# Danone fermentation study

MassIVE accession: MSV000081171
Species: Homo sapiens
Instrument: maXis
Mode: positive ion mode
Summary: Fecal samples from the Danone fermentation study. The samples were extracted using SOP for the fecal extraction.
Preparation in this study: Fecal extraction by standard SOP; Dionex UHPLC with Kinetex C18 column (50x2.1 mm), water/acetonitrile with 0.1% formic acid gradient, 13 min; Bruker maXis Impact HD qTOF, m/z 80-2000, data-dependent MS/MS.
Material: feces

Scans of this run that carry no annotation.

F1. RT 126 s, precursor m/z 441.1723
[95.0253,6]
[118.0620,7]
[128.0713,6]
[161.0894,6]
[170.0536,7]
[181.0533,9]
[201.0841,6]
[211.0446,8]
[217.0742,6]
[236.0337,9]
[239.0633,11]
[243.1228,6]
[251.1254,6]
[269.0342,7]
[272.0417,8]
[299.1459,8]
[337.0736,7]
[441.1747,100]

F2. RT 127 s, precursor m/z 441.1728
[86.0614,5]
[95.0519,5]
[129.0702,5]
[140.0679,10]
[143.0756,5]
[194.9445,5]
[197.0680,6]
[205.0536,5]
[205.0890,5]
[233.0871,5]
[247.1014,8]
[281.1208,6]
[321.0776,7]
[406.8284,5]
[417.0952,5]
[438.1711,6]
[439.1953,5]
[441.1762,100]

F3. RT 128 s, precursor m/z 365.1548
[169.0886,5]
[243.0976,6]
[291.0916,4]
[305.1563,10]
[347.1709,11]
[348.1506,5]
[349.1428,4]
[363.1618,100]

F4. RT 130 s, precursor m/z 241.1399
[84.0816,10]
[95.0501,11]
[97.0652,6]
[99.0420,6]
[135.0914,8]
[157.8931,6]
[163.1110,11]
[164.0770,6]
[169.0827,7]
[174.9800,7]
[185.0246,6]
[185.0878,11]
[187.0734,6]
[207.1396,8]
[213.9485,7]
[223.1014,7]
[230.0756,6]
[241.1431,100]

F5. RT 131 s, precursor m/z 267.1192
[97.1049,5]
[109.1024,4]
[114.0628,4]
[123.0802,5]
[123.1210,5]
[125.0611,5]
[127.0376,4]
[128.0034,4]
[137.1666,7]
[207.0692,5]
[209.0801,5]
[212.0670,5]
[218.0829,4]
[235.1355,6]
[243.0486,4]
[243.0955,4]
[261.0713,12]
[267.1199,100]

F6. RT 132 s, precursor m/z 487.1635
[209.0798,52]
[301.0719,100]
[302.0729,24]
[303.0677,5]

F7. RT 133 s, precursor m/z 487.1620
[209.0777,46]
[210.0806,6]
[301.0741,100]
[302.0766,10]
[303.0758,8]

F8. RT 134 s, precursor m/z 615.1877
[161.0167,4]
[189.0474,5]
[259.9740,5]
[260.8936,4]
[301.0697,20]
[302.0758,5]
[337.1036,100]
[338.1067,18]
[339.1049,8]
[339.1346,6]
[353.0932,7]
[453.9614,5]
[466.0850,5]
[521.1195,5]
[534.1125,4]
[585.1329,4]

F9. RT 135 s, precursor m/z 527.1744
[185.0419,4]
[267.0792,6]
[267.1187,9]
[281.1273,8]
[283.1148,14]
[283.1507,8]
[301.0744,9]
[329.0872,8]
[330.0988,4]
[337.1109,9]
[338.1071,6]
[339.0749,6]
[339.1076,4]
[376.1071,4]
[465.1605,4]
[479.1989,5]
[525.2520,4]
[527.1703,100]

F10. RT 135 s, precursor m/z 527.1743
[181.0816,3]
[253.1435,3]
[258.9871,4]
[259.0229,3]
[266.1026,3]
[267.0806,3]
[267.1181,3]
[283.1151,14]
[283.1493,10]
[285.0181,4]
[301.0723,4]
[329.0792,5]
[330.0917,5]
[337.1083,4]
[338.1066,4]
[465.1701,5]
[467.1526,4]
[527.1725,100]

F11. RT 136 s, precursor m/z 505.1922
[97.0278,14]
[123.0456,15]
[127.0383,67]
[128.0417,17]
[145.0505,86]
[163.0587,55]
[181.0874,64]
[199.1001,41]
[223.0984,49]
[247.0804,14]
[248.0802,12]
[265.1080,70]
[289.1094,37]
[293.1415,12]
[307.1164,100]
[325.1223,13]
[337.1064,19]
[439.1463,15]

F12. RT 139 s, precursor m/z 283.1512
[111.0467,2]
[133.1040,2]
[149.0636,4]
[153.0737,2]
[153.0917,2]
[164.0725,2]
[166.0572,2]
[181.1245,2]
[197.0498,3]
[208.8812,2]
[219.0244,2]
[229.1210,2]
[252.1286,4]
[265.1030,6]
[265.1427,13]
[281.0927,2]
[281.1352,21]
[283.1507,100]
